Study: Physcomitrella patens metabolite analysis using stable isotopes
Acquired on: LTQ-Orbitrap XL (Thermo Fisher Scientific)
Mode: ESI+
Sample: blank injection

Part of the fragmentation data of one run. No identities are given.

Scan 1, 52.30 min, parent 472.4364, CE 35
mz,intensity
185.200,1
270.271,2
315.038,5
407.392,1
409.080,3
425.511,2
427.072,100
428.201,7

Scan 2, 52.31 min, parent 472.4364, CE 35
mz,intensity
185.025,3
186.013,1
203.198,2
297.048,2
297.960,1
301.164,2
315.088,8
316.122,8
409.946,1
427.260,54
428.147,100
455.381,5

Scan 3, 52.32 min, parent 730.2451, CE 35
mz,intensity
207.119,5
223.068,10
249.064,5
251.173,3
267.114,16
281.227,18
296.910,13
325.138,4
341.114,28
355.075,30
371.178,39
429.076,100
444.891,79
518.879,5
649.756,3
650.612,3
666.081,13
666.783,13

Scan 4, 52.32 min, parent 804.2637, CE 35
mz,intensity
249.090,8
265.153,9
266.956,13
281.143,100
297.100,10
325.073,5
341.197,30
355.149,30
370.440,6
371.096,40
429.090,59
444.932,44
502.888,74
518.933,15
722.151,4
740.098,21
740.720,26
743.738,6

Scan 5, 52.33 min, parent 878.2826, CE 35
mz,intensity
249.001,5
250.921,5
267.131,16
281.122,36
297.137,10
325.022,7
341.234,19
355.162,100
370.325,9
371.109,33
428.944,22
444.964,29
502.943,25
519.007,9
803.540,5
813.865,17
814.686,26
859.735,8

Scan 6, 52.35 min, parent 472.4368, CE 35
mz,intensity
185.155,2
296.846,2
315.166,6
407.269,2
409.241,2
425.101,2
427.017,100
428.112,4

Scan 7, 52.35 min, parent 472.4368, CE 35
mz,intensity
185.220,1
255.208,1
297.848,3
314.875,3
316.035,7
392.116,2
410.241,3
411.484,1
427.109,34
428.167,100
455.245,2

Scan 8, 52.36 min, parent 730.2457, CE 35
mz,intensity
207.069,3
223.064,13
267.106,22
281.148,18
297.027,13
341.077,22
355.196,33
371.047,45
429.009,100
445.023,73
518.805,9
650.354,3
665.886,6
666.604,22
667.510,5
684.216,6
685.360,4
711.404,5

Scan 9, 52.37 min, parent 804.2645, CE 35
mz,intensity
249.091,10
265.119,12
267.128,26
281.113,100
297.150,11
325.074,18
341.121,41
355.149,48
371.019,80
428.909,80
444.883,56
502.938,94
514.464,6
518.849,30
740.036,33
740.715,32
757.858,5
785.629,10

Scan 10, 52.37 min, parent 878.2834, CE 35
mz,intensity
249.178,8
251.002,10
267.147,23
281.132,32
296.961,7
325.183,6
341.045,14
355.155,100
371.110,24
428.454,7
429.126,30
444.877,26
503.032,26
518.790,5
576.536,18
813.247,15
814.390,42
815.354,6

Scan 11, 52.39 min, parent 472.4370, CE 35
mz,intensity
185.179,2
270.304,2
315.035,8
407.212,3
408.236,1
425.041,1
426.482,16
427.098,100
428.201,7

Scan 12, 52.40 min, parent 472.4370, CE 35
mz,intensity
185.100,2
315.047,4
316.133,6
410.289,2
427.072,23
428.149,100
432.669,1
455.191,3
456.411,1

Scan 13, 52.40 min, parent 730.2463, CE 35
mz,intensity
207.176,4
223.140,10
250.944,4
267.159,14
281.121,18
296.972,13
341.176,22
355.050,26
370.929,42
429.039,100
444.420,7
445.053,68
518.720,7
648.245,5
650.611,3
665.799,11
666.639,14
683.992,6

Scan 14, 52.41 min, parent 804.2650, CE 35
mz,intensity
249.069,8
251.040,7
265.217,4
267.079,15
281.110,100
297.064,17
325.201,6
341.186,31
355.163,31
358.284,4
370.284,5
371.049,37
429.013,76
444.968,42
502.832,65
518.751,16
739.462,8
740.519,38

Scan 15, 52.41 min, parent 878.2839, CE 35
mz,intensity
251.049,5
267.195,14
281.099,29
297.033,5
325.062,10
341.214,12
355.045,100
371.004,31
429.036,24
444.816,28
502.954,25
518.799,11
592.655,7
796.351,6
804.651,4
814.303,53
815.101,5
832.559,4

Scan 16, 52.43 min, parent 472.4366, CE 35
mz,intensity
203.123,1
315.104,6
407.203,1
427.021,100
428.182,5

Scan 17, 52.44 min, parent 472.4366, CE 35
mz,intensity
185.085,2
296.977,2
297.872,1
314.287,1
314.980,3
316.001,6
410.118,2
427.289,18
428.165,100
455.216,4

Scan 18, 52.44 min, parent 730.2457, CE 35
mz,intensity
207.055,4
222.990,12
267.135,12
281.087,23
296.966,14
341.081,28
355.197,43
371.013,51
429.096,100
444.926,77
502.963,5
518.891,8
648.493,3
650.599,5
665.707,5
666.608,20
667.464,5
684.351,9

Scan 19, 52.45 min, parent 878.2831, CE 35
mz,intensity
251.195,5
265.133,5
267.092,14
281.133,36
285.070,6
297.065,4
325.117,12
341.181,13
355.105,100
370.933,26
415.173,6
428.971,25
444.871,22
502.845,18
518.301,4
519.125,4
576.611,6
814.338,32

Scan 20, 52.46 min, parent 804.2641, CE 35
mz,intensity
251.027,6
265.163,7
267.153,14
281.047,100
296.974,12
325.122,8
341.133,41
355.112,38
371.022,27
429.082,49
444.980,35
502.294,12
503.025,67
518.502,6
519.128,10
739.380,7
740.525,51
785.434,9

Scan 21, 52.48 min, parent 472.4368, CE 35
mz,intensity
185.026,1
315.029,7
407.138,1
425.010,1
427.059,100
428.161,9

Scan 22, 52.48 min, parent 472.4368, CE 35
mz,intensity
203.102,1
297.759,2
315.016,7
316.012,4
392.070,1
410.143,2
427.296,35
428.227,100
455.099,8

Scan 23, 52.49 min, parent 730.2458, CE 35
mz,intensity
223.116,10
251.081,4
267.123,16
281.068,19
297.096,14
341.172,21
355.089,34
371.058,51
411.359,4
429.143,100
444.421,13
445.106,51
518.778,5
665.876,5
666.645,18
684.272,7
685.345,4
711.455,7

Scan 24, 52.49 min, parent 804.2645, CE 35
mz,intensity
249.106,9
265.129,10
266.967,23
281.163,100
296.688,6
325.161,5
340.961,28
355.034,28
370.904,45
429.063,68
444.450,11
445.056,38
502.970,100
518.890,27
740.167,37
740.842,18
758.341,5
785.570,6

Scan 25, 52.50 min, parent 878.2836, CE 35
mz,intensity
249.124,3
250.960,4
267.061,13
281.188,26
296.963,7
324.999,13
341.116,18
355.118,100
370.977,33
414.988,4
429.049,21
445.028,26
502.291,3
502.905,21
518.978,15
557.479,4
576.271,5
814.462,38

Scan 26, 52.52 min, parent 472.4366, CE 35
mz,intensity
185.115,2
203.064,2
296.785,3
315.054,6
407.368,2
409.237,2
425.086,2
426.508,14
427.179,100
428.092,9

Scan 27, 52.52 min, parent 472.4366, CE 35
mz,intensity
185.135,2
186.191,1
205.145,1
296.925,3
297.796,1
315.127,3
316.060,6
385.408,2
392.443,1
409.721,1
410.440,2
428.234,100
455.310,2

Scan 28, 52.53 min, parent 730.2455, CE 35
mz,intensity
207.063,5
223.088,11
267.096,15
281.105,21
297.029,15
341.031,28
355.106,41
370.959,44
429.049,100
444.243,7
444.873,79
518.673,7
649.735,4
650.769,5
666.001,7
666.711,18
683.894,6
685.140,5

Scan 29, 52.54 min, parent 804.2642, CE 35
mz,intensity
249.154,6
250.856,6
265.237,11
267.033,28
281.184,100
297.018,17
298.694,12
325.053,11
341.055,31
355.171,34
371.051,56
429.035,73
444.919,51
502.921,94
518.887,23
740.057,15
740.747,42
786.459,8

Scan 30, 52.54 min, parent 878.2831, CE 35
mz,intensity
267.141,16
281.150,29
297.050,5
325.123,11
341.171,18
355.178,100
371.095,17
429.025,28
444.941,28
502.974,20
576.309,7
779.707,5
803.334,5
813.851,14
814.741,39
831.682,6
832.676,5
859.667,6

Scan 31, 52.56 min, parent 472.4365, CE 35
mz,intensity
185.143,1
314.997,6
425.182,1
427.045,100
428.215,4

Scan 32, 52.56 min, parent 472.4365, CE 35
mz,intensity
210.249,1
296.966,3
315.356,5
316.185,5
427.284,40
428.231,100
454.459,2
455.339,4

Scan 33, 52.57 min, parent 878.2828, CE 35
mz,intensity
267.067,14
281.168,40
296.892,4
324.984,5
341.074,21
355.134,100
370.988,33
429.018,25
445.057,26
502.716,19
503.317,5
539.292,5
575.875,4
576.792,7
813.224,4
814.038,22
814.731,29
859.677,5

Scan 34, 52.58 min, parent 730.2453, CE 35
mz,intensity
223.076,12
267.057,15
281.068,20
297.056,20
341.079,23
355.038,32
370.911,44
428.388,10
429.007,100
444.932,76
518.419,6
519.021,4
650.347,6
665.347,6
666.159,8
666.765,11
667.565,10
684.449,9

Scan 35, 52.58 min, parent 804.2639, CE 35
mz,intensity
249.017,6
251.047,11
265.097,12
267.129,16
281.155,100
296.977,14
298.956,6
325.174,10
341.134,31
355.033,42
370.991,42
429.104,59
445.070,51
502.816,87
518.837,26
739.956,18
740.633,21
744.788,6

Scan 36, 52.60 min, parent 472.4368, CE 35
mz,intensity
185.189,2
296.931,2
315.191,5
407.150,1
408.208,1
409.243,1
425.057,1
427.039,100
428.188,5

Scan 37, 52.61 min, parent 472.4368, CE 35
mz,intensity
185.174,3
314.989,5
316.009,5
410.051,4
427.306,34
428.161,100
428.778,1
455.386,2

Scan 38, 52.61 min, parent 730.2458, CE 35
mz,intensity
207.114,4
223.181,9
267.144,15
281.158,20
296.884,13
341.129,24
355.084,30
371.137,42
429.031,100
444.484,14
445.143,65
518.905,6
650.540,7
666.423,24
667.397,4
684.018,5
685.244,7
711.511,5

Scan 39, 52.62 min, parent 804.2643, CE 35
mz,intensity
249.031,9
250.932,7
265.217,13
266.943,16
281.104,100
296.969,13
325.081,7
341.098,34
355.088,37
371.016,46
388.911,5
415.074,9
429.033,57
444.910,44
502.833,82
518.788,24
739.870,10
740.667,38

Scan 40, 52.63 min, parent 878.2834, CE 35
mz,intensity
265.092,4
267.028,17
281.106,25
325.111,11
341.084,15
355.076,100
371.106,24
414.983,4
428.969,24
445.031,20
502.969,17
518.521,7
576.570,5
803.455,3
805.174,4
814.265,22
814.955,11
817.299,5

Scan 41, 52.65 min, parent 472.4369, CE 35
mz,intensity
185.150,1
270.313,1
296.676,2
315.071,7
427.171,100
428.197,6
452.932,1

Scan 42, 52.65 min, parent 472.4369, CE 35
mz,intensity
202.922,5
298.085,2
315.024,5
316.124,7
427.242,33
428.225,100
455.514,2

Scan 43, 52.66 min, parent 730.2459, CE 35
mz,intensity
206.983,5
223.165,6
267.037,16
281.071,21
296.989,13
341.070,27
355.066,37
370.991,45
428.938,100
444.867,65
502.867,6
518.820,7
649.301,4
650.389,4
666.582,13
683.660,4
684.437,4
711.370,5

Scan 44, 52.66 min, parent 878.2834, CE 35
mz,intensity
251.136,4
265.034,4
267.089,15
281.098,42
296.865,4
325.147,11
341.103,19
355.183,100
371.063,16
429.077,21
444.971,23
502.970,22
518.905,5
576.733,9
691.935,4
813.845,16
814.662,37
859.918,6

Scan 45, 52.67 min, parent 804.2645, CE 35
mz,intensity
249.107,8
251.067,8
265.186,10
267.061,14
281.082,93
296.871,15
298.736,8
341.088,28
355.054,40
371.092,50
415.071,5
429.004,68
444.838,50
502.821,100
518.870,19
740.058,28
740.769,33
785.775,8

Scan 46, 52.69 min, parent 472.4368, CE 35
mz,intensity
185.130,2
297.063,2
315.041,8
407.215,2
408.377,1
409.235,1
425.246,1
426.420,12
427.129,100
428.098,3

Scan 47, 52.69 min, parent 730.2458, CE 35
mz,intensity
207.147,4
223.123,7
251.084,5
267.175,18
281.135,19
296.919,15
314.675,4
341.115,26
355.064,31
371.012,50
428.958,100
444.876,68
518.650,6
650.402,3
666.457,23
683.641,3
684.485,6
711.468,4

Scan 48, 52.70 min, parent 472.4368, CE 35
mz,intensity
184.982,2
186.057,1
203.969,1
297.090,1
298.114,1
314.994,5
316.052,6
368.176,1
382.093,2
417.479,2
427.518,34
428.244,100
449.129,1
455.254,4

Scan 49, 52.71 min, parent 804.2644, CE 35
mz,intensity
249.128,5
265.179,7
266.962,23
281.105,100
285.017,8
296.922,19
298.259,5
325.189,10
341.071,38
355.176,30
370.982,40
388.459,5
428.983,73
445.022,33
502.917,96
518.901,22
740.418,46
785.226,6

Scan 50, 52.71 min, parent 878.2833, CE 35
mz,intensity
251.167,7
265.093,8
267.084,18
281.218,35
297.124,6
325.224,12
341.175,16
355.131,100
370.999,22
428.994,19
445.091,31
502.904,18
518.523,5
576.822,6
749.523,5
814.059,21
814.825,11
859.398,5

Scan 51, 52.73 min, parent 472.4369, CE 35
mz,intensity
185.165,2
202.942,1
270.311,1
296.762,1
314.993,6
406.800,2
407.870,2
409.022,3
425.272,2
426.516,14
427.162,100
428.150,8

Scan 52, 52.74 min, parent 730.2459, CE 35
mz,intensity
223.071,8
265.148,4
267.064,12
281.075,21
297.016,12
314.705,4
341.038,21
355.100,32
371.116,40
429.027,100
444.920,72
518.925,7
649.577,5
650.434,4
666.265,14
666.903,10
683.573,4
684.293,6

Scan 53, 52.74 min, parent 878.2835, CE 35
mz,intensity
251.129,4
267.050,17
279.253,4
281.086,32
296.942,4
325.170,8
341.153,15
355.065,100
371.040,22
415.160,5
428.974,18
445.055,23
502.968,18
518.816,10
659.776,3
813.287,4
814.261,10
814.931,5

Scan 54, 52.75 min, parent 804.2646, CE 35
mz,intensity
249.121,8
251.079,7
265.191,12
267.001,16
281.092,100
296.975,19
324.974,5
341.110,32
355.022,40
370.974,47
414.955,4
428.947,53
444.852,46
502.837,96
518.821,21
739.517,7
740.446,47
785.674,6

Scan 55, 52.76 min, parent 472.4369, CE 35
mz,intensity
185.214,1
186.054,1
297.690,2
315.049,4
316.028,8
392.342,1
409.653,2
410.325,4
427.082,23
428.172,100
454.876,2
455.884,2

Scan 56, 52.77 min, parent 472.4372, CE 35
mz,intensity
185.175,1
203.072,1
297.034,2
315.017,9
391.315,1
407.130,4
408.145,1
409.179,3
425.130,2
426.501,19
427.132,100
428.087,5

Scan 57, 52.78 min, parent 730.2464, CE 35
mz,intensity
207.188,3
223.128,10
251.092,4
267.155,14
281.144,17
296.954,11
341.008,24
355.188,40
371.077,38
429.073,100
445.014,71
518.614,4
648.249,3
666.542,18
667.486,4
684.007,7
685.289,4
711.414,3

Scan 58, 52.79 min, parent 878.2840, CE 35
mz,intensity
249.014,5
251.075,7
267.108,16
281.121,28
297.189,5
325.167,5
341.088,13
355.023,100
371.049,22
429.111,26
445.086,20
502.773,17
576.549,8
803.553,5
813.429,8
814.352,29
815.397,5
860.361,7

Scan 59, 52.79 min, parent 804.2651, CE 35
mz,intensity
249.130,13
265.206,11
267.059,14
281.186,90
296.769,11
325.020,10
341.006,32
355.158,36
371.060,45
415.246,9
429.004,69
445.016,32
502.234,10
502.844,100
518.834,24
739.947,18
740.826,26
785.576,6

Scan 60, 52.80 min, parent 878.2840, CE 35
mz,intensity
251.049,6
267.000,24
281.177,40
297.006,10
341.099,19
355.112,100
356.272,15
371.020,26
429.107,29
445.010,41
502.804,29
503.951,6
518.885,13
576.772,11
797.558,10
813.950,8
814.603,59
815.688,25

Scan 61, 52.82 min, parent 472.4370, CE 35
mz,intensity
185.078,2
296.943,2
315.025,8
391.392,1
407.138,2
407.992,1
409.143,3
425.132,3
426.488,18
427.095,100
428.185,3
453.205,1

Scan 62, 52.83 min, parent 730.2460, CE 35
mz,intensity
207.162,4
223.158,9
251.012,4
267.129,14
281.177,21
297.083,9
341.097,24
355.012,34
371.025,39
428.967,100
444.891,68
518.878,6
649.318,4
665.406,4
666.507,23
667.627,4
684.282,6
711.847,5

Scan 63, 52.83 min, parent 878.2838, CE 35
mz,intensity
249.105,5
251.096,4
267.134,20
281.105,31
296.775,4
298.824,3
325.199,5
341.187,12
355.048,100
371.065,26
415.238,3
429.121,17
444.872,26
502.897,19
518.965,3
546.722,3
577.036,3
814.510,34

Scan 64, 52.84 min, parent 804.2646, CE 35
mz,intensity
248.978,9
265.123,8
267.184,14
281.103,100
297.049,19
298.903,7
325.116,8
341.096,27
355.186,42
371.002,49
428.498,7
429.146,54
444.895,53
502.170,19
502.995,94
518.451,8
519.059,12
740.372,59

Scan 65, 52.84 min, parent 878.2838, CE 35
mz,intensity
267.144,10
281.167,29
285.149,6
325.213,14
341.067,12
355.127,100
356.191,9
371.062,23
429.042,24
429.984,8
444.999,23
445.858,7
502.987,27
504.155,7
518.847,10
813.013,7
814.386,49
815.383,20

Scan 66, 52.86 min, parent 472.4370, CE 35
mz,intensity
185.052,2
270.331,4
271.318,2
275.134,1
297.041,1
315.096,8
389.183,1
391.390,2
407.259,5
408.392,3
409.279,4
425.469,4
426.518,22
427.148,100
428.262,7
454.519,1

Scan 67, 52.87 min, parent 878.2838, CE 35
mz,intensity
251.180,3
267.086,15
281.183,41
297.020,9
298.687,3
325.073,8
327.146,3
341.078,16
355.103,100
370.913,29
429.056,19
444.863,15
502.846,18
518.612,11
576.808,8
814.074,30
814.786,23
832.160,5

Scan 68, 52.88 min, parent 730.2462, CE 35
mz,intensity
223.111,11
250.942,5
267.004,14
281.143,17
296.978,11
325.127,4
341.112,25
355.167,32
371.011,46
429.025,100
444.929,67
502.821,5
519.023,4
648.283,5
650.097,4
666.421,20
684.234,8
711.358,4

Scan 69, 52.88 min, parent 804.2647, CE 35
mz,intensity
249.133,7
251.004,7
265.102,8
267.178,16
281.122,100
296.955,10
325.087,5
341.122,25
355.192,26
370.921,39
429.067,40
444.818,41
502.464,26
503.113,47
518.893,14
739.801,9
740.568,30
785.967,5

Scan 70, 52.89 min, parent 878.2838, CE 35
mz,intensity
267.120,15
281.090,42
297.172,5
325.097,11
341.205,20
355.175,100
356.129,14
370.959,29
429.082,28
445.034,28
445.998,6
502.808,30
504.034,9
576.894,6
797.221,9
814.490,42
815.529,21
860.447,6

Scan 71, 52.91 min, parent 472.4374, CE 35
mz,intensity
149.173,1
185.128,2
203.090,1
275.164,2
314.986,9
390.822,2
407.172,6
408.367,3
409.191,5
425.002,5
426.516,24
427.126,100
428.135,12
452.864,2
453.883,2

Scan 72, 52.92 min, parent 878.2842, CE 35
mz,intensity
249.212,4
251.014,3
267.146,18
281.067,33
325.121,7
327.081,4
341.122,12
355.192,100
370.941,35
429.050,19
445.072,29
502.770,12
518.866,5
576.621,9
636.433,4
813.421,9
814.462,42
859.501,4

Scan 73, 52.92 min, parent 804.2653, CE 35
mz,intensity
248.964,6
251.066,10
265.215,7
267.052,19
281.161,100
296.819,13
298.871,10
325.040,11
341.079,29
355.147,29
370.948,53
428.943,57
445.022,27
502.943,93
518.908,9
740.333,29
740.939,19
787.065,5

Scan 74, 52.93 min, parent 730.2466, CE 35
mz,intensity
207.118,4
223.161,14
251.007,6
267.126,21
281.086,23
296.876,12
341.103,24
355.031,29
370.999,47
428.993,100
444.885,68
518.667,5
648.349,4
649.302,4
650.448,6
666.403,28
684.275,8
711.500,4
